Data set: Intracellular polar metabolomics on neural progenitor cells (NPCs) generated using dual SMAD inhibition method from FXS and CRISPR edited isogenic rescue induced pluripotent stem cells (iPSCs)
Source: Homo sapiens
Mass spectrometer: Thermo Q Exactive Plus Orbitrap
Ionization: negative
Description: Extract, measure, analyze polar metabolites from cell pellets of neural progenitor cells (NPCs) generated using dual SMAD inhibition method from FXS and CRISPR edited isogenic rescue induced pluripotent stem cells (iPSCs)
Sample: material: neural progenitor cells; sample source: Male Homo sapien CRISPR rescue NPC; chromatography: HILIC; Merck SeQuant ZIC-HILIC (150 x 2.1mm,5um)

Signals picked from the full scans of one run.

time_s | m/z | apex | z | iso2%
839 | 89.013 | 9.5e4 | - | -
840 | 326.188 | 1.4e5 | - | -
841 | 390.869 | 7.5e5 | - | -
841 | 313.891 | 4.4e5 | - | -
841 | 408.880 | 3.9e5 | - | -
841 | 253.924 | 3.7e5 | - | -
841 | 468.846 | 1.4e5 | - | -
841 | 373.858 | 1.2e5 | - | -
841 | 135.011 | 9.4e4 | - | -
841 | 110.975 | 9.0e4 | - | -
842 | 294.881 | 8.1e5 | - | -
842 | 235.913 | 4.5e5 | - | -
842 | 216.928 | 1.1e5 | - | -
842 | 156.935 | 9.3e4 | - | -
843 | 295.880 | 1.2e5 | - | -
844 | 486.857 | 1.5e5 | 1 | -
847 | 74.992 | 1.6e5 | - | -
848 | 176.943 | 1.8e5 | - | -
848 | 135.030 | 1.6e5 | - | -
848 | 504.868 | 1.0e5 | - | -
850 | 94.983 | 1.1e5 | - | -
852 | 133.050 | 5.7e5 | - | -
852 | 139.937 | 1.6e5 | - | -
852 | 158.035 | 1.2e5 | - | -
852 | 200.094 | 1.2e5 | - | -
852 | 176.046 | 1.1e5 | - | -
852 | 155.045 | 8.3e4 | - | -
852 | 213.078 | 8.1e4 | - | -
854 | 169.051 | 9.4e4 | - | -
854 | 114.027 | 7.7e4 | - | -
855 | 94.982 | 1.0e5 | - | -
857 | 95.012 | 1.2e5 | - | -
857 | 156.056 | 1.0e5 | - | -
857 | 98.035 | 8.3e4 | - | -
857 | 110.043 | 7.6e4 | - | -
858 | 135.030 | 1.6e5 | - | -
858 | 191.010 | 9.4e4 | - | -
860 | 133.050 | 4.1e5 | - | -
861 | 94.976 | 1.2e5 | - | -
865 | 74.992 | 1.8e5 | - | -
870 | 248.080 | 1.4e5 | 2 | -
874 | 133.051 | 4.9e5 | - | -
874 | 135.019 | 7.6e4 | - | -
876 | 135.030 | 1.9e5 | - | -
876 | 94.003 | 1.9e5 | - | -
876 | 178.061 | 1.6e5 | - | -
876 | 76.003 | 1.5e5 | - | -
876 | 98.035 | 1.4e5 | - | -
876 | 158.035 | 1.2e5 | - | -
876 | 137.046 | 1.1e5 | - | -
876 | 204.088 | 1.0e5 | - | -
876 | 200.094 | 1.0e5 | - | -
876 | 104.024 | 1.0e5 | - | -
876 | 164.082 | 9.9e4 | - | -
876 | 165.077 | 9.9e4 | - | -
876 | 162.030 | 9.6e4 | - | -
876 | 149.035 | 9.3e4 | - | -
876 | 142.040 | 9.1e4 | - | -
876 | 84.019 | 8.2e4 | - | -
876 | 155.045 | 8.2e4 | - | -
876 | 191.093 | 8.2e4 | - | -
876 | 97.003 | 7.9e4 | - | -
876 | 169.051 | 7.8e4 | - | -
876 | 94.040 | 7.7e4 | - | -
876 | 126.030 | 7.7e4 | - | -
876 | 185.046 | 7.6e4 | - | -
876 | 126.019 | 7.6e4 | - | -
877 | 162.078 | 9.3e4 | - | -
881 | 136.942 | 7.8e4 | - | -
884 | 133.050 | 5.4e5 | - | -
884 | 132.019 | 1.6e5 | - | -
884 | 199.062 | 1.2e5 | - | -
884 | 177.041 | 1.1e5 | - | -
884 | 96.055 | 1.1e5 | - | -
884 | 211.073 | 1.0e5 | - | -
884 | 153.030 | 9.1e4 | - | -
884 | 186.517 | 7.9e4 | - | -
889 | 136.947 | 1.1e5 | - | -
889 | 132.029 | 8.1e4 | - | -
893 | 109.941 | 1.6e5 | - | -
894 | 162.955 | 1.2e5 | - | -
894 | 150.041 | 8.2e4 | - | -
896 | 95.012 | 1.1e5 | - | -
897 | 133.051 | 5.7e5 | - | -
897 | 191.057 | 1.6e5 | - | -
897 | 203.057 | 1.1e5 | - | -
897 | 212.094 | 1.0e5 | - | -
897 | 135.066 | 9.9e4 | - | -
897 | 162.030 | 9.4e4 | - | -
897 | 151.062 | 9.0e4 | - | -
897 | 199.073 | 8.6e4 | - | -
897 | 177.041 | 8.1e4 | - | -
897 | 217.073 | 7.7e4 | - | -
899 | 156.056 | 9.7e4 | - | -
899 | 191.093 | 9.5e4 | - | -
899 | 84.019 | 8.9e4 | - | -
900 | 270.935 | 9.9e4 | - | -
905 | 74.992 | 1.7e5 | - | -
908 | 133.050 | 5.6e5 | - | -
908 | 135.030 | 2.1e5 | - | -
908 | 94.003 | 1.9e5 | - | -
908 | 158.035 | 1.6e5 | - | -
908 | 178.061 | 1.5e5 | - | -
908 | 89.013 | 1.5e5 | - | -
908 | 205.073 | 1.4e5 | - | -
908 | 210.078 | 1.4e5 | - | -
908 | 176.046 | 1.4e5 | - | -
908 | 161.082 | 1.2e5 | - | -
908 | 200.094 | 1.2e5 | - | -
908 | 212.094 | 1.2e5 | - | -
908 | 146.054 | 1.2e5 | - | -
908 | 156.056 | 1.2e5 | - | -
908 | 169.051 | 1.2e5 | - | -
908 | 132.019 | 1.1e5 | - | -
908 | 185.046 | 1.1e5 | - | -
908 | 172.051 | 1.1e5 | - | -
908 | 149.035 | 1.1e5 | - | -
908 | 203.093 | 1.1e5 | - | -
908 | 211.073 | 1.0e5 | - | -
908 | 177.041 | 1.0e5 | - | -
908 | 158.071 | 1.0e5 | - | -
908 | 110.043 | 1.0e5 | - | -
908 | 217.073 | 1.0e5 | - | -
908 | 137.046 | 9.4e4 | - | -
908 | 213.078 | 8.2e4 | - | -
908 | 151.061 | 8.1e4 | - | -
908 | 142.040 | 8.1e4 | - | -
908 | 190.062 | 8.1e4 | - | -
908 | 218.068 | 7.9e4 | - | -
908 | 188.093 | 7.9e4 | - | -
908 | 224.094 | 7.8e4 | - | -
908 | 123.030 | 7.5e4 | - | -
908 | 199.073 | 7.5e4 | - | -
909 | 152.001 | 2.8e5 | - | -
909 | 237.091 | 2.7e5 | - | -
909 | 236.988 | 1.7e5 | - | -
909 | 346.056 | 1.4e5 | - | -
909 | 204.088 | 1.0e5 | - | -
918 | 133.050 | 3.8e5 | - | -
918 | 203.093 | 7.6e4 | - | -
918 | 146.054 | 7.6e4 | - | -
919 | 177.041 | 7.8e4 | - | -
921 | 178.883 | 8.3e4 | - | -
923 | 161.082 | 1.0e5 | - | -
923 | 142.040 | 8.2e4 | - | -
923 | 169.051 | 8.2e4 | - | -
925 | 274.873 | 1.7e5 | - | -
925 | 162.030 | 8.4e4 | - | -
931 | 133.050 | 3.9e5 | - | -
931 | 474.844 | 9.2e4 | - | -
935 | 212.094 | 8.0e4 | - | -
936 | 98.035 | 8.2e4 | - | -
938 | 94.976 | 9.8e4 | - | -
942 | 114.935 | 7.8e4 | - | -
949 | 133.051 | 5.4e5 | - | -
949 | 94.003 | 2.1e5 | - | -
949 | 147.030 | 1.6e5 | - | -
949 | 149.035 | 1.5e5 | - | -
949 | 146.054 | 1.2e5 | - | -
949 | 218.068 | 1.0e5 | - | -
949 | 176.082 | 1.0e5 | - | -
949 | 158.071 | 1.0e5 | - | -
949 | 172.051 | 9.9e4 | - | -
949 | 213.078 | 8.5e4 | - | -
949 | 217.073 | 8.3e4 | - | -
949 | 199.073 | 8.3e4 | - | -
949 | 212.057 | 8.3e4 | - | -
949 | 141.029 | 8.3e4 | - | -
949 | 123.030 | 7.9e4 | - | -
951 | 186.518 | 8.3e4 | - | -
954 | 133.050 | 6.2e5 | - | -
954 | 76.003 | 1.3e5 | - | -
954 | 185.046 | 1.1e5 | - | -
954 | 94.975 | 9.4e4 | - | -
954 | 117.045 | 9.4e4 | - | -
954 | 126.019 | 9.2e4 | - | -
954 | 174.041 | 9.2e4 | - | -
954 | 93.045 | 8.2e4 | - | -
955 | 176.046 | 1.5e5 | - | -
964 | 564.855 | 1.8e5 | - | -
965 | 133.051 | 4.9e5 | - | -
973 | 74.992 | 1.5e5 | - | -
974 | 94.982 | 1.2e5 | - | -
974 | 145.097 | 7.6e4 | - | -
980 | 217.073 | 9.7e4 | - | -
980 | 185.046 | 9.6e4 | - | -
980 | 118.003 | 9.4e4 | - | -
980 | 199.073 | 9.0e4 | - | -
980 | 155.035 | 8.9e4 | - | -
980 | 126.030 | 8.6e4 | - | -
980 | 212.057 | 8.4e4 | - | -
980 | 170.046 | 8.0e4 | - | -
983 | 94.976 | 1.0e5 | - | -
984 | 181.071 | 6.2e5 | - | -
